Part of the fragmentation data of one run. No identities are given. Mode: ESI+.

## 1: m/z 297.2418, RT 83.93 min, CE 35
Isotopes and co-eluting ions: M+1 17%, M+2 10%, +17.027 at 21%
strong (>30%): 279.1762
medium (5-30%): 197.1634 239.2138 261.1999
weak (<5%): 157.0699 211.1460 227.1909 251.0576 276.1186

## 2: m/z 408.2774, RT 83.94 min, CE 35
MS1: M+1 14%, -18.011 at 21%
strong (>30%): 323.3431 341.2900 390.2945
medium (5-30%): 147.1835 161.1508 177.0556 188.1804 241.2000 257.3017 264.2648 265.2851 271.2558 273.1776 277.1904 285.2526 325.3301 343.0280 359.1279 372.1417 373.0651 377.2276 391.1825

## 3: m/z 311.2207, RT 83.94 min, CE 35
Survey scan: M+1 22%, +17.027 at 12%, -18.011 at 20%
strong (>30%): 293.2646
medium (5-30%): 249.2521 252.9933 275.2383
weak (<5%): 161.0477 165.1297 168.9982 181.0034 184.9751 194.7762 215.0818 239.2976 245.2476 257.2130 270.1992 294.1063 297.2133 304.6801

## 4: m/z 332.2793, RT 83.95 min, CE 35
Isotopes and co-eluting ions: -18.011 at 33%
strong (>30%): 181.0030 314.3611 315.0234
medium (5-30%): 123.0280 136.8761 138.9777 146.9421 151.1190 161.1180 169.0228 170.9826 188.9111 203.1227 225.2121 227.0020 239.2332 252.7787 263.0954 287.2858 296.7263 301.2004 304.3333

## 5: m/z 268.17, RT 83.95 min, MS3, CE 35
strong (>30%): 212.1159
medium (5-30%): 252.0930

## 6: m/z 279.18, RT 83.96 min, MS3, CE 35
strong (>30%): 221.0725 261.2964
medium (5-30%): 81.0754 95.1274 109.0164 146.9108 149.1741 150.9643 161.2302 165.1443 169.0468 183.0946 201.1862 203.2995 205.1703 237.1708 243.1689 250.6238 251.3658
weak (<5%): 120.9860 194.9876 233.3696

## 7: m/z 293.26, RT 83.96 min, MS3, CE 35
strong (>30%): 235.1958 275.2295
medium (5-30%): 109.2436 159.2199 196.9622 209.1541 237.4233 265.1445
weak (<5%): 102.8328 110.9849 119.0182 163.0010 168.2759 175.2213 193.1886 206.9803 210.1291 221.1313 223.1444 233.2700 257.2858 287.0356

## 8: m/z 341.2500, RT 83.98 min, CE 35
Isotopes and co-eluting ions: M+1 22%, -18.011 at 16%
strong (>30%): 323.2755
weak (<5%): 121.0464 134.9689 149.0785 217.1784 231.1570 245.1976 247.2005

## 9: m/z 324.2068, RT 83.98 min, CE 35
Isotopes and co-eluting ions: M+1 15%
strong (>30%): 268.2341
weak (<5%): 212.1141

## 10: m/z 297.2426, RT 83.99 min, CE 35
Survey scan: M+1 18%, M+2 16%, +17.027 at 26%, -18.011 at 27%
strong (>30%): 279.2344
medium (5-30%): 239.1201
weak (<5%): 197.0695 221.1946 251.2150 261.2757

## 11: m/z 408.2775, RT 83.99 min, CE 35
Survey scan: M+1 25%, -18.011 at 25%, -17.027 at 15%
strong (>30%): 323.3336 341.3912 390.2014 391.0585
medium (5-30%): 120.9366 143.1277 177.1502 183.1528 187.1505 229.1413 241.1100 257.2970 265.2648 267.2153 285.3110 342.7911 355.4373 361.8059 372.3809 377.1001 378.8636 391.7982

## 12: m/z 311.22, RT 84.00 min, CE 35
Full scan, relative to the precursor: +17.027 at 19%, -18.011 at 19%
strong (>30%): 293.1645
medium (5-30%): 270.2690 275.2473
weak (<5%): 210.9026 225.1638 236.9830 253.2023 267.1423

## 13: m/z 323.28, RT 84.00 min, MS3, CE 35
strong (>30%): 182.9825 197.1143 245.3666 247.2873 287.3652 295.1860 305.2198
medium (5-30%): 121.0746 130.8597 135.1059 150.9957 157.0554 163.1516 169.0647 171.0148 185.1005 205.0908 211.1761 240.8810 267.2347 269.1361 281.0663

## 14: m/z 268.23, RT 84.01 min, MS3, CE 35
strong (>30%): 212.0296
medium (5-30%): 252.1262

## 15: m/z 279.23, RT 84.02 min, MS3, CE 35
strong (>30%): 221.1715 243.2584 261.2647
medium (5-30%): 96.9228 108.9095 123.0528 125.0378 141.0964 147.0090 149.0663 154.9815 161.1188 165.2010 168.8951 181.2376 183.1063 187.1986 197.1741 203.4106 219.2621 235.3266 237.1778

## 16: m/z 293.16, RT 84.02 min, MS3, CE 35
strong (>30%): 275.3435
medium (5-30%): 94.7809 98.9496 110.9192 112.9597 139.2271 153.0686 163.2857 167.2269 173.0800 193.1128 197.0108 209.1029 217.3008 219.4106 223.3053 233.4098 235.1118 247.3687 249.2278 251.1755 265.2095

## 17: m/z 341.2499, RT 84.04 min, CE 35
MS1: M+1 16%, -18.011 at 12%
strong (>30%): 323.3022
medium (5-30%): 217.0467 247.3000
weak (<5%): 121.0750 135.1133 187.1011

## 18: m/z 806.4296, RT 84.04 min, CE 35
strong (>30%): 560.2045 770.3336 788.3474
medium (5-30%): 461.8428 482.2010 542.6407 572.6404 590.3364 603.2253 626.2458 683.4044 789.1601
weak (<5%): 268.0976 350.2601 560.8539 565.6432

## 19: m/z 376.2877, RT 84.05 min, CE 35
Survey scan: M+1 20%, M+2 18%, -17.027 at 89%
strong (>30%): 327.2643 341.0920 359.2481
medium (5-30%): 242.1855 269.3351 290.3591 291.1320 304.7930 310.9161 322.9509 328.0983 332.2664 338.1959 342.2474 344.8086 364.6936
weak (<5%): 112.8552 181.0705 288.1382 294.0067 353.0238 357.3188

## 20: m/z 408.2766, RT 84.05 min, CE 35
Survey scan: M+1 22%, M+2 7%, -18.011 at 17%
strong (>30%): 285.2322 291.2227 323.3512 341.3591 362.1469 390.4108 391.1600
medium (5-30%): 157.0103 172.8841 181.1090 209.1643 215.2177 243.1853 247.2017 257.0612 355.1576 372.9202 389.7778

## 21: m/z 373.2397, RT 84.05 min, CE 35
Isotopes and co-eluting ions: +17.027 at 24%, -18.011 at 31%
strong (>30%): 355.3078
medium (5-30%): 141.0682 143.0652 203.0383 265.3170 279.1223 281.2030 283.3479 327.2099 337.1315 356.3045
weak (<5%): 159.0673 169.2135 173.0460 197.1888 244.0776 273.0939 312.8569 326.2869 341.3051 363.6797

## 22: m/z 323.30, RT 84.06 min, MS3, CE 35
strong (>30%): 183.2387 197.1229 305.2634
medium (5-30%): 154.9946 156.9065 168.9114 173.2271 204.9954 207.0773 213.0848 239.2369 245.3011 247.1649 267.1497 281.2368 295.2416
weak (<5%): 123.0561 146.8265 171.0066 203.0945 251.2863 259.4031

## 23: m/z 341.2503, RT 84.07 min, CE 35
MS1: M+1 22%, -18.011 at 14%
strong (>30%): 323.2689
medium (5-30%): 247.2430
weak (<5%): 134.9526 231.0925 305.2562

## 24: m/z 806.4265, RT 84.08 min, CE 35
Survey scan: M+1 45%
strong (>30%): 560.3924 770.1553
medium (5-30%): 542.4549 590.3929 770.7928 788.0946 788.7036
weak (<5%): 566.0002 700.1564 734.0958 749.4099 751.9075

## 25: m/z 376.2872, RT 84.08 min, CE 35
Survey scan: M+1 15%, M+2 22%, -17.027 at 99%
strong (>30%): 341.2258 358.4298 359.1062
medium (5-30%): 124.9228 146.9855 298.3091 309.2770 335.3893 345.3109 353.1044
weak (<5%): 168.9670 174.0359 273.1513 293.2324 311.0204 313.2654 326.9828

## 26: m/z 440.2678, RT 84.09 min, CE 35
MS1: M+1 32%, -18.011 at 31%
strong (>30%): 354.2981 365.8077 391.6999 399.2839 404.9456 422.2240 422.9323
medium (5-30%): 178.8786 199.0842 245.1205 263.3047 267.1970 398.4009

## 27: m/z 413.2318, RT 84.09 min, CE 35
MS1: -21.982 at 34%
strong (>30%): 211.2316 229.2435 305.3642 352.2760 355.3865 362.2770 366.1198 378.8585 383.0994 386.3217 396.3892 406.3860
medium (5-30%): 193.1533 194.8672 301.2964 311.0148 314.8033 323.1660 341.1979 370.2307 372.2547 405.4154

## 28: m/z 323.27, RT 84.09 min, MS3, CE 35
strong (>30%): 183.1241 247.3517 305.2963
medium (5-30%): 120.9900 135.0589 148.8094 155.0210 157.0841 167.1543 169.0895 170.9166 176.9998 197.0470 205.2839 211.1336 213.2066 223.1784 241.0630 245.2953 286.8967 287.5195 303.3450

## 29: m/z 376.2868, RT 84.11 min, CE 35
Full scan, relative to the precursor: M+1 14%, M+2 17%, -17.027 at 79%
strong (>30%): 341.1434 358.8899
medium (5-30%): 274.2563 288.3126 327.2506 330.3347 332.2045 348.1378
weak (<5%): 158.1314 189.0652 199.1877 210.8482 243.1611 249.3081 263.0457 269.3123 291.2902 323.3908 340.3089 344.3757

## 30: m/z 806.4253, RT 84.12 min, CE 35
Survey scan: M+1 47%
strong (>30%): 560.3428
medium (5-30%): 542.5335 590.4113 608.3470 770.1996 788.2514
weak (<5%): 315.7174 464.3460 572.2011 575.2520 701.4124 752.3054

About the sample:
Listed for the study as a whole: food metagenome, blank sample
Acquired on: LTQ-FT (Thermo Fisher Scientific)
Run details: organism: food metagenome; food: Yogurt
Study: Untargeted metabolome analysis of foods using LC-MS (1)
